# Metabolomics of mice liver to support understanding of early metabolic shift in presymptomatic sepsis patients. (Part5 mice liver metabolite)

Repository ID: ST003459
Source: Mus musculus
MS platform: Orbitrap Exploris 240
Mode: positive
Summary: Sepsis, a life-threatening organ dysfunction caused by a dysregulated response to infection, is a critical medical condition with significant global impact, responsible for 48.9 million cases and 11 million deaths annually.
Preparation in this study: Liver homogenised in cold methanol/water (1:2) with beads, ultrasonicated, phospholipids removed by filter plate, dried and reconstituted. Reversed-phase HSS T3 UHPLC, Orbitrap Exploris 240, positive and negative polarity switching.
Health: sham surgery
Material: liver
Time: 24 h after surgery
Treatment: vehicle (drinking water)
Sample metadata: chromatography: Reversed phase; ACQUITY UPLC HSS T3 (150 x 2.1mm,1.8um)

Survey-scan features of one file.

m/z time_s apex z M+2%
803.874 411 1.9e5 - -
135.080 411 1.9e5 - -
703.266 411 1.7e5 - -
600.350 411 1.5e5 - -
696.795 411 1.3e5 - -
937.353 411 1.3e5 - -
603.845 411 1.1e5 - -
271.116 411 1.1e5 - -
631.818 411 4.0e5 2 -
232.154 411 3.2e5 - -
803.733 411 2.2e5 - -
214.144 411 2.0e5 - -
664.304 412 8.2e5 2 -
668.364 412 1.5e5 - -
154.123 412 1.1e5 - -
155.107 413 1.0e6 - -
571.357 413 1.0e6 - -
514.335 413 9.6e5 - -
194.115 413 6.9e5 - -
652.412 413 6.6e5 - -
173.117 413 4.8e5 - -
109.101 413 4.3e5 - -
435.215 413 3.8e5 2 -
623.318 413 3.8e5 2 -
326.709 413 3.4e5 - -
556.320 413 3.0e5 - -
556.069 413 2.7e5 - -
741.090 413 2.6e5 3 -
187.133 413 1.2e5 - -
350.206 413 1.2e5 - -
137.096 413 1.1e5 - -
741.860 413 5.5e5 2 -
703.193 413 2.9e5 - -
781.323 413 2.5e5 - -
607.818 413 2.4e5 - -
703.089 413 2.4e5 - -
708.067 413 2.2e5 3 -
781.545 413 2.0e5 - -
809.417 413 1.9e5 3 -
878.860 413 1.9e5 - -
